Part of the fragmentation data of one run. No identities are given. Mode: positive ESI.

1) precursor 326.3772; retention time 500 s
**> 50 %** 284.2944; 326.3749
**20–50 %** 285.2953
**5–20 %** 284.3396; 324.3183
**≤ 5 %** 214.2151

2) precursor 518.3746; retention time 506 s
**> 50 %** 361.1914
**20–50 %** 305.1290; 362.1951; 417.2530
**5–20 %** 249.0680; 418.2573; 473.3174
**≤ 5 %** 306.1324

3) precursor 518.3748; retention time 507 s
**> 50 %** 361.1922
**20–50 %** 305.1300; 362.1957; 417.2547
**5–20 %** 249.0688; 418.2566; 473.3183

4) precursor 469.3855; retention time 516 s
**> 50 %** 469.3854
**20–50 %** 194.1915
**5–20 %** 102.0953; 109.1058; 180.1748; 182.1909; 195.1904; 466.5306; 467.3726; 467.5018

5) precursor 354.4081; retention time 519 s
**> 50 %** 354.4077
**20–50 %** 312.3264
**5–20 %** 184.0729; 313.3280
**≤ 5 %** 208.2047; 284.2888; 314.3339; 352.3932

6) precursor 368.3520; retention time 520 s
**> 50 %** 184.0744; 208.2071
**20–50 %** 282.3182; 366.4057; 368.3500
**5–20 %** 280.3049; 296.3261; 298.3088; 308.3314; 312.3239

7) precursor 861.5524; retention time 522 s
**> 50 %** 415.1748; 471.2374; 527.3005
**20–50 %** 416.1786; 472.2387; 528.3036
**5–20 %** 563.2276; 581.2390; 619.2913; 675.3552

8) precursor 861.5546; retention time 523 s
**> 50 %** 259.1690; 283.0216; 415.1740; 471.2378; 527.2967; 603.5278
**20–50 %** 260.1720; 416.1789; 472.2405; 604.5293

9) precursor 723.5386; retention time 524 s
**> 50 %** 301.1248; 483.3276; 635.4469; 723.5409
**20–50 %** 337.2735; 339.2867; 385.2191; 594.4451; 636.4529; 705.5269

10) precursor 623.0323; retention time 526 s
**> 50 %** 540.0054; 623.0312
**20–50 %** 393.9704; 475.9925; 477.9880; 558.0167; 620.7040
**5–20 %** 413.9760; 415.9709; 455.9861

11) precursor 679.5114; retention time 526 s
**> 50 %** 591.4221
**20–50 %** 184.0754; 257.1006; 439.3026; 592.4233; 661.4971; 679.5116
**5–20 %** 323.2538; 453.3150; 550.4177

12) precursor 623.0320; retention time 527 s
**> 50 %** 540.0063; 623.0320
**20–50 %** 475.9930; 477.9888; 558.0181; 620.7068
**5–20 %** 393.9700; 413.9775; 415.9704; 455.9871

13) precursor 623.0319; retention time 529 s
**> 50 %** 540.0051; 623.0320
**20–50 %** 393.9697; 455.9861; 475.9927; 477.9878; 558.0170; 620.7055
**5–20 %** 413.9752; 415.9717

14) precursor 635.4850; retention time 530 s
**> 50 %** 213.0747; 395.2764; 547.3969
**20–50 %** 396.2779; 409.2901; 451.3378; 506.3924; 548.3997; 617.4757; 635.4860

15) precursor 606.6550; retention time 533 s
**> 50 %** 606.6528
**5–20 %** 296.3293; 323.3353; 352.3933
**≤ 5 %** 267.2675; 282.3143; 338.3835; 590.6600; 603.4440; 604.6609

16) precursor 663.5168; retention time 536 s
**> 50 %** 663.5170
**20–50 %** 661.4888
**5–20 %** 173.1230; 337.2691; 439.2028; 489.3494; 495.2653; 622.0185
**≤ 5 %** 137.0478; 383.2355

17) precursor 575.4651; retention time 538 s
**> 50 %** 575.4626
**5–20 %** 307.1060; 363.1717; 419.2299
**≤ 5 %** 239.2372; 251.0479; 267.2622; 270.3172; 326.3806; 475.2916

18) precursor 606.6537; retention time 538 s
**> 50 %** 606.6541
**5–20 %** 267.2684; 296.3300; 323.3307; 352.3896
**≤ 5 %** 282.3141; 324.3613; 340.3934; 590.6620; 604.6694

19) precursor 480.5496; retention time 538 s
**> 50 %** 480.5482
**5–20 %** 256.3025; 328.3569
**≤ 5 %** 111.1224; 228.2619; 282.2869; 282.3132; 284.3276; 329.3592; 356.3860

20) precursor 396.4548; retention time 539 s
**> 50 %** 396.4546
**20–50 %** 394.3438
**5–20 %** 134.0992
**≤ 5 %** 135.0990; 144.1756; 268.1845; 269.1875; 323.2592

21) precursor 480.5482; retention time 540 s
**> 50 %** 480.5471
**5–20 %** 328.3564
**≤ 5 %** 132.0941; 228.2666; 229.2713; 256.3011; 284.3355; 329.3636; 338.3735; 356.3912

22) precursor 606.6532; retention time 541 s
**> 50 %** 606.6539
**5–20 %** 267.2698; 296.3319; 352.3927
**≤ 5 %** 323.3312; 326.3808; 340.3939; 466.4226; 590.6613; 604.6357

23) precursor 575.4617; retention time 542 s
**> 50 %** 573.4478; 575.4594
**5–20 %** 270.3148; 326.3793
**≤ 5 %** 137.1346

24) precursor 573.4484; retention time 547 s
**> 50 %** 573.4493
**5–20 %** 270.3135
**≤ 5 %** 149.0621; 161.1338; 175.1482; 295.1847; 326.3777; 417.2464; 473.3144; 571.4630

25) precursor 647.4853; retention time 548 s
**> 50 %** 559.3965
**20–50 %** 211.0579; 286.1453; 303.1591; 313.2740; 378.2257; 407.2724; 518.3914; 560.3972; 647.4857

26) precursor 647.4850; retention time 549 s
**> 50 %** 190.1239; 286.1454; 304.1556; 378.2277; 519.3638
**20–50 %** 245.1184; 322.1625; 350.1591; 406.2210; 559.3954

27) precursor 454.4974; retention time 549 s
**> 50 %** 300.3253
**20–50 %** 301.3306; 452.5165
**5–20 %** 187.0374; 282.3128

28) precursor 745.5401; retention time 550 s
**> 50 %** 184.0755; 709.5620; 745.5392
**20–50 %** 603.5323; 710.5624
**5–20 %** 239.1511; 601.5159; 604.5371; 605.5480; 711.5670

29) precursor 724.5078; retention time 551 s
**> 50 %** 206.1924; 337.2733; 605.3751; 623.3873; 661.4410; 679.4483
**20–50 %** 339.2883; 511.2549; 549.3109; 567.3221

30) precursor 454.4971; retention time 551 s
**> 50 %** 300.3254
**20–50 %** 452.5163
**5–20 %** 282.3139; 301.3305

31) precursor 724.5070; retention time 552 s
**> 50 %** 337.2718; 339.2908
**5–20 %** 206.1906; 495.2635; 567.3230; 605.3662; 606.3862; 623.3901; 661.4379; 679.4460

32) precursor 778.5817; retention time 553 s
**> 50 %** 778.5834
**5–20 %** 774.6169
**≤ 5 %** 120.9700; 164.0080; 184.0759; 433.3092; 598.5135; 775.6204; 776.5606; 776.6342

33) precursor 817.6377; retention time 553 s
**> 50 %** 817.6416
**5–20 %** 184.0789; 283.1235
**≤ 5 %** 109.1090; 265.0893; 354.3965; 567.4299; 568.4211; 687.4930; 803.5601

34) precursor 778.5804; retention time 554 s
**> 50 %** 778.5801
**≤ 5 %** 164.0116; 184.0727; 348.2856; 496.3216; 774.6155; 775.6149; 776.6254

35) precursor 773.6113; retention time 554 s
**> 50 %** 773.6129
**5–20 %** 184.0751
**≤ 5 %** 133.0895; 164.0111; 178.1188; 184.0492; 185.0777; 415.2610; 771.5055; 771.6021

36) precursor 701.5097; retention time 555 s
**> 50 %** 665.5311; 701.5140
**20–50 %** 184.0767; 666.5366
**5–20 %** 195.1280; 308.2665; 385.2910; 667.5322; 699.5403
**≤ 5 %** 498.3497

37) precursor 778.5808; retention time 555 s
**> 50 %** 778.5809
**5–20 %** 184.0743; 774.6199; 775.6171
**≤ 5 %** 493.3924; 675.4396; 733.5074; 774.5414; 776.5701; 776.6155

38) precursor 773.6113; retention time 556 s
**> 50 %** 773.6096
**20–50 %** 184.0750
**≤ 5 %** 133.0899; 164.0124; 185.0802; 504.2933; 771.5248; 771.6155

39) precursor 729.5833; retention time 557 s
**> 50 %** 729.5863
**20–50 %** 337.2734
**5–20 %** 184.0758; 338.2750; 339.2866; 392.2922
**≤ 5 %** 294.1336; 307.3007; 340.2874; 477.3172

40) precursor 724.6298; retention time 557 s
**> 50 %** 133.0894; 177.1156; 337.2733; 371.2267
**20–50 %** 339.2872; 724.6279
**5–20 %** 119.0888; 195.1243; 221.1385; 372.2303

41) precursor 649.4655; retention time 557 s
**> 50 %** 649.4672
**20–50 %** 213.0766; 537.3383; 647.4506
**5–20 %** 167.0742; 423.1998; 477.3197; 535.3273; 589.4422; 646.7188

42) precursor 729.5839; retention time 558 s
**> 50 %** 729.5854
**20–50 %** 337.2726
**5–20 %** 184.0744; 338.2778; 339.2880
**≤ 5 %** 119.0891; 250.1472; 293.1725; 307.2983; 392.2935

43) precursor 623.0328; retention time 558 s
**> 50 %** 540.0059; 620.7044; 623.0323
**20–50 %** 393.9701; 475.9962; 477.9894; 558.0151
**5–20 %** 413.9785; 415.9723; 455.9847

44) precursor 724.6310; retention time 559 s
**> 50 %** 133.0902; 177.1142; 337.2730; 371.2285
**20–50 %** 327.2017; 339.2857
**5–20 %** 119.0906; 283.1796; 372.2305; 724.6329

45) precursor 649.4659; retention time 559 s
**> 50 %** 647.4498; 649.4596
**20–50 %** 211.0625; 213.0774; 535.3198; 589.4496
**5–20 %** 476.3070; 477.3197; 537.3378; 647.7310

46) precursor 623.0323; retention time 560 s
**> 50 %** 540.0052; 620.7076; 623.0320
**20–50 %** 393.9718; 455.9874; 475.9940; 477.9907; 558.0159
**5–20 %** 413.9741; 415.9714

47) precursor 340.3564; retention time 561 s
**> 50 %** 340.3561
**5–20 %** 322.3455
**≤ 5 %** 95.0923; 97.1062; 98.1018; 111.1190; 280.2987; 308.3310; 323.3484; 338.3411

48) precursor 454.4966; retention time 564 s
**> 50 %** 300.3251
**20–50 %** 301.3289
**5–20 %** 282.3147; 452.5171

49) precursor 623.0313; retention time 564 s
**> 50 %** 540.0051; 620.7057; 623.0314
**20–50 %** 393.9675; 455.9869; 477.9886; 558.0145
**5–20 %** 415.9712; 475.9935; 541.0038

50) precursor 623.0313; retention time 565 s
**> 50 %** 540.0044; 620.7054; 623.0318
**20–50 %** 475.9925; 477.9891; 558.0146
**5–20 %** 393.9701; 413.9752; 455.9854; 541.0060

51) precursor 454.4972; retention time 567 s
**> 50 %** 300.3253
**5–20 %** 282.3161; 301.3296; 452.5179

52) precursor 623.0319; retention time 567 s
**> 50 %** 540.0046; 620.7065; 623.0293
**20–50 %** 455.9868; 475.9910; 477.9907; 558.0161
**5–20 %** 393.9687; 413.9746; 541.0114

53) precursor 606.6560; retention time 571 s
**> 50 %** 606.6534
**5–20 %** 296.3307; 323.3323; 352.3938; 383.1361; 439.2036; 495.2619; 496.2665; 551.3281
**≤ 5 %** 267.2627

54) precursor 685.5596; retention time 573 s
**> 50 %** 685.5593
**5–20 %** 429.3186
**≤ 5 %** 133.0887; 305.2477; 307.2631; 308.2658; 325.2165; 341.2674; 385.2843; 683.5520

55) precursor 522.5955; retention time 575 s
**> 50 %** 522.5952
**20–50 %** 194.1920
**5–20 %** 268.2987; 296.3285; 520.5801
**≤ 5 %** 206.1937; 207.1939; 208.2014; 270.3123; 506.5675

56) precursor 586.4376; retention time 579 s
**> 50 %** 474.3127
**20–50 %** 418.2482; 475.3159; 530.3741
**5–20 %** 362.1863; 419.2530; 531.3774; 586.4415
**≤ 5 %** 306.1241

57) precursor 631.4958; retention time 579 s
**> 50 %** 474.3124; 530.3755
**20–50 %** 418.2484; 475.3149; 531.3776; 586.4381
**5–20 %** 362.1882; 419.2539; 587.4409
**≤ 5 %** 476.3158

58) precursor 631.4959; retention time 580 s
**> 50 %** 474.3125; 530.3729
**20–50 %** 418.2525; 475.3160; 531.3822; 586.4407
**5–20 %** 419.2503; 476.3154; 587.4436
**≤ 5 %** 532.3868

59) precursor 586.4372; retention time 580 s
**> 50 %** 418.2506; 474.3116
**20–50 %** 362.1909; 475.3123; 530.3745
**5–20 %** 306.1234; 419.2553; 476.3242; 531.3757; 586.4432

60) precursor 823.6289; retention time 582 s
**> 50 %** 823.6273
**5–20 %** 307.2603
**≤ 5 %** 133.0998; 167.1512; 263.1990; 269.2514; 308.2678; 423.3978; 467.3848; 695.3751

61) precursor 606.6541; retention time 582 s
**> 50 %** 606.6537
**5–20 %** 296.3318; 590.6590
**≤ 5 %** 267.2664; 300.3230; 323.3249; 327.3307; 352.3877; 604.6370; 604.6760

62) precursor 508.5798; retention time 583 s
**> 50 %** 508.5797
**≤ 5 %** 256.3006; 284.3309; 285.3345; 341.2662; 506.5630

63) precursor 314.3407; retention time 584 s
**> 50 %** 282.3145
**20–50 %** 283.3198
**5–20 %** 142.1634; 198.2228; 226.2521; 244.2661; 268.2991; 314.3442
**≤ 5 %** 254.2869

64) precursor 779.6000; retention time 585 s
**> 50 %** 779.6000
**≤ 5 %** 146.9869; 184.0725; 267.0843; 269.2491; 307.2667; 308.2655; 309.2724; 776.5394; 777.5502

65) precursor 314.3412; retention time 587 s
**> 50 %** 282.3147
**20–50 %** 283.3204
**5–20 %** 170.1971; 184.2076; 198.2252; 212.2397; 226.2592; 240.2669; 254.2798; 314.3382

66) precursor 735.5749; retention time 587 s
**> 50 %** 735.5755
**≤ 5 %** 184.0740; 307.2629; 308.2655; 309.2741

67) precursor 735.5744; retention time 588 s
**> 50 %** 735.5756
**≤ 5 %** 184.0758; 269.2505; 307.2614; 308.2639; 309.2744

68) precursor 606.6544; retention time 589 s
**> 50 %** 606.6526
**5–20 %** 267.2656; 296.3307
**≤ 5 %** 284.3299; 323.3283; 340.3900; 352.3909; 354.3713; 590.6537; 604.6396

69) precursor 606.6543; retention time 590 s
**> 50 %** 606.6551
**5–20 %** 267.2669; 296.3295; 352.3953; 590.6599
**≤ 5 %** 282.3215; 284.3313; 323.3286; 479.2655; 604.6517

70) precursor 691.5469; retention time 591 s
**> 50 %** 691.5476
**≤ 5 %** 307.2598; 308.2684; 309.2676; 579.3876; 689.4944

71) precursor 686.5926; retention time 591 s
**> 50 %** 307.2620
**20–50 %** 308.2658

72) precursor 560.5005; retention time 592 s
**> 50 %** 560.5026
**5–20 %** 340.3904; 557.4272
**≤ 5 %** 177.0871; 203.0055; 219.1765; 270.3144; 284.3268; 325.2059; 338.3907

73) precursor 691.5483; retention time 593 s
**> 50 %** 691.5477
**≤ 5 %** 308.2651; 309.2714; 577.3756; 579.3852; 689.4958

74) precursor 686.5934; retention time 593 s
**> 50 %** 307.2625
**5–20 %** 308.2671; 629.3754
**≤ 5 %** 577.3656

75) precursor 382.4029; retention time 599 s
**> 50 %** 382.4026
**5–20 %** 340.3952
**≤ 5 %** 98.1025; 110.1062; 124.1148; 312.3235; 313.3243; 326.3368; 364.3922; 380.4123

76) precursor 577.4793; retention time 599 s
**> 50 %** 577.4800
**≤ 5 %** 109.1061; 267.2740; 270.3171; 284.3271; 295.3009; 300.3266; 324.3576; 326.3736; 575.4106

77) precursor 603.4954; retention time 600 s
**> 50 %** 603.4951
**≤ 5 %** 267.2709; 269.2502; 323.3289

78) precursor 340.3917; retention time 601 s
**> 50 %** 340.3910
**5–20 %** 338.3415; 338.3771
**≤ 5 %** 97.0705; 165.1694; 174.0024; 225.1340; 250.1388; 282.2772; 293.2783

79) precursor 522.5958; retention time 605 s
**> 50 %** 522.5950
**5–20 %** 268.2990; 270.3202; 296.3293; 520.5780
**≤ 5 %** 149.0679; 272.2977; 328.3484; 352.3990; 370.4063

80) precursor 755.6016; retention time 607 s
**> 50 %** 755.6014
**5–20 %** 184.0750
**≤ 5 %** 146.9825; 283.2660; 284.2643; 285.2660; 311.2976; 337.2782; 695.4698; 710.5269

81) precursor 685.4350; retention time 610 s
**> 50 %** 685.4348

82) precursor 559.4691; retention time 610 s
**> 50 %** 559.4705
**≤ 5 %** 167.0671; 284.3353; 298.3552

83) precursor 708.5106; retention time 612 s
**> 50 %** 495.2647; 551.3274; 607.3901
**20–50 %** 496.2675; 552.3303; 608.3939; 663.4512; 664.4581
**5–20 %** 283.2635; 439.2011

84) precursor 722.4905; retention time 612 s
**> 50 %** 495.2652; 551.3282; 607.3903; 685.4355
**20–50 %** 496.2664; 552.3326; 608.3981; 663.4534
**5–20 %** 439.2025; 664.4537

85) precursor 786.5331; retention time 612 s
**> 50 %** 124.0907
**20–50 %** 184.0753; 495.2654; 551.3260; 607.3926
**5–20 %** 123.0965; 125.0903; 496.2651; 552.3326; 663.4516

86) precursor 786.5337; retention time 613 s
**> 50 %** 124.0907
**20–50 %** 184.0743; 495.2661; 551.3254
**5–20 %** 123.0957; 125.0869; 552.3286; 607.3909; 608.3959; 663.4531

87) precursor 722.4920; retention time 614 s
**> 50 %** 685.4355
**20–50 %** 495.2650; 551.3268
**5–20 %** 439.2017; 496.2672; 552.3307; 607.3903; 608.3931; 663.4542; 686.4373

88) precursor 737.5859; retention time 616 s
**> 50 %** 737.5907
**≤ 5 %** 164.0089; 184.0736; 309.2707; 310.2785; 495.2777; 551.3318; 577.5131; 599.4978; 735.4753

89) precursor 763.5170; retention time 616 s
**> 50 %** 101.0770; 184.0759
**20–50 %** 102.1332
**5–20 %** 98.0763; 103.1366; 164.0104; 309.2812
**≤ 5 %** 625.5239

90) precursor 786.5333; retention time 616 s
**> 50 %** 124.0908; 184.0756
**5–20 %** 125.0887; 185.0794; 495.2669; 551.3306; 607.3895; 663.4528
**≤ 5 %** 123.0962

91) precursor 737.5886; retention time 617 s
**> 50 %** 737.5910
**≤ 5 %** 164.0133; 184.0749; 283.2679; 309.2736; 310.2834; 455.3414; 577.5202; 599.4973; 697.4817

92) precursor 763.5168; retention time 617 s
**> 50 %** 101.0764; 184.0743
**20–50 %** 102.1334; 164.0090
**5–20 %** 98.0783; 120.9658; 185.0809; 309.2755; 603.5377; 625.5164

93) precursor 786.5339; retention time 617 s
**> 50 %** 124.0904; 184.0751
**5–20 %** 125.0879; 185.0761; 495.2653; 496.2619; 551.3289; 607.3907
**≤ 5 %** 123.0969; 663.4517

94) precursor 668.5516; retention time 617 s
**> 50 %** 668.5522
**≤ 5 %** 440.2101; 441.2127; 495.2638; 496.2699; 497.2724; 498.2737; 552.3193; 553.3422; 665.7443

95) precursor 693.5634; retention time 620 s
**> 50 %** 693.5626
**≤ 5 %** 283.2625; 309.2830; 310.2855; 311.2761

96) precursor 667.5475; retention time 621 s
**> 50 %** 667.5467
**5–20 %** 213.0688; 439.2001; 495.2606; 496.2674; 497.2700; 552.3254; 664.7402; 665.7330
**≤ 5 %** 309.2805

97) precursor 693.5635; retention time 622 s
**> 50 %** 693.5652
**≤ 5 %** 118.0763; 301.2059; 309.2776; 310.2867; 468.3230; 559.5317; 560.5287; 691.4655; 691.5743

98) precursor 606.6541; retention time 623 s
**> 50 %** 606.6548
**5–20 %** 267.2656; 296.3327; 323.3365; 352.3904
**≤ 5 %** 297.3358; 324.3358; 326.3751; 590.6553; 604.6707

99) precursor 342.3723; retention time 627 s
**> 50 %** 254.2848; 272.2953; 340.3956
**5–20 %** 184.1996; 198.2172; 226.2544; 255.2871; 256.3002; 282.3122; 310.3479

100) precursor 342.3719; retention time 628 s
**> 50 %** 254.2850; 272.2911; 340.3918
**20–50 %** 255.2879; 256.2968; 282.3169; 342.3731
**5–20 %** 142.1638; 283.3203; 310.3455

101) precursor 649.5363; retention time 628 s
**> 50 %** 649.5374
**≤ 5 %** 283.2667; 300.2881; 310.3048; 328.3647; 340.3905; 481.3443; 646.7214; 647.6072; 647.7219

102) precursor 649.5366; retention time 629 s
**> 50 %** 649.5362
**≤ 5 %** 328.3504; 340.3931; 356.3811; 481.3652; 592.6713; 646.5889; 646.7253; 647.4813; 647.7200

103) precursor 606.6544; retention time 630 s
**> 50 %** 606.6556
**5–20 %** 267.2666; 296.3279; 323.3298; 352.3963
**≤ 5 %** 268.2701; 284.3281; 324.3330; 356.3946; 590.6627

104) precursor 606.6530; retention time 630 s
**> 50 %** 606.6555
**5–20 %** 296.3308; 323.3294; 352.3900
**≤ 5 %** 267.2696; 270.3146; 284.3269; 353.3947; 604.6312; 604.6714

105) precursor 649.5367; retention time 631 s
**> 50 %** 649.5395
**5–20 %** 646.7187
**≤ 5 %** 162.9981; 282.2791; 283.2643; 300.2803; 328.3483; 340.3932; 647.5234; 647.7170

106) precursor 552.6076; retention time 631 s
**> 50 %** 550.6229; 552.6053
**20–50 %** 296.3309; 356.3853
**5–20 %** 267.2664; 284.3297; 297.3367; 300.3280; 357.3879; 534.5999

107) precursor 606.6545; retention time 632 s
**> 50 %** 606.6528
**5–20 %** 267.2627; 296.3267; 323.3298; 352.3932; 590.6586
**≤ 5 %** 298.3075; 324.3319; 356.3884; 604.6585

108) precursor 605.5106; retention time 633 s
**> 50 %** 605.5102
**≤ 5 %** 267.2701; 283.2683; 284.2940; 296.3340; 300.3163; 323.3275; 352.3911; 437.3173; 590.6674

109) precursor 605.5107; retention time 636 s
**> 50 %** 605.5108
**≤ 5 %** 267.2702; 296.3332; 323.3309; 352.3950; 437.3245

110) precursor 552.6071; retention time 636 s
**> 50 %** 550.6193; 552.6057
**20–50 %** 267.2692; 296.3296; 356.3874
**5–20 %** 297.3351; 300.3242; 357.3907; 534.5991; 550.5275

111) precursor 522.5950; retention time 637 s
**> 50 %** 522.5947
**5–20 %** 268.2996; 296.3315; 520.5733
**≤ 5 %** 269.3035; 270.3088; 300.3284; 328.3557; 352.3489; 370.3730

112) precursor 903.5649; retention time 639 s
**> 50 %** 520.2455; 606.2827; 903.5657
**20–50 %** 460.2235; 492.2555; 519.2402; 521.2478; 575.2637; 607.2828; 886.5560

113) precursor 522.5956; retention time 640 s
**> 50 %** 522.5942
**5–20 %** 268.3019; 270.3140; 296.3319; 520.5785
**≤ 5 %** 271.3171; 272.2904; 328.3535; 352.3535; 370.3660

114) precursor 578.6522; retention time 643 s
**> 50 %** 578.6528
**5–20 %** 296.3332; 300.3239; 326.3750; 576.6430
**≤ 5 %** 268.2946; 270.3146; 324.3622; 356.3872; 562.6242

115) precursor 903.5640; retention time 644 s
**> 50 %** 575.2642; 661.3003
**20–50 %** 576.2693; 662.3030; 903.5567
**5–20 %** 515.2443; 577.2755; 660.2967; 663.3044; 871.5273

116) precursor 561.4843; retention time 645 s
**> 50 %** 561.4846
**5–20 %** 284.3301; 312.3613; 559.5146
**≤ 5 %** 219.1748; 256.3005; 284.2906; 340.3937; 558.5239; 559.3925

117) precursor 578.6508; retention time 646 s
**> 50 %** 578.6522
**5–20 %** 239.2357; 267.2708; 268.2999; 270.3161; 300.3265; 324.3654; 326.3755; 562.6318; 576.6401

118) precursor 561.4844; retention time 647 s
**> 50 %** 561.4846
**≤ 5 %** 256.2990; 284.3323; 312.3585; 340.3903; 559.4352; 559.5168

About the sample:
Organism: Trachymyrmex septentrionalis
Mass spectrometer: impact
Study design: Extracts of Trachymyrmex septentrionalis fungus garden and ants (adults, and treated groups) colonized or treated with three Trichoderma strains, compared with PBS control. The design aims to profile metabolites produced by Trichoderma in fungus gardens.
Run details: extract: dichloromethane-methanol 2:1; treatment: control (PBS)
Title: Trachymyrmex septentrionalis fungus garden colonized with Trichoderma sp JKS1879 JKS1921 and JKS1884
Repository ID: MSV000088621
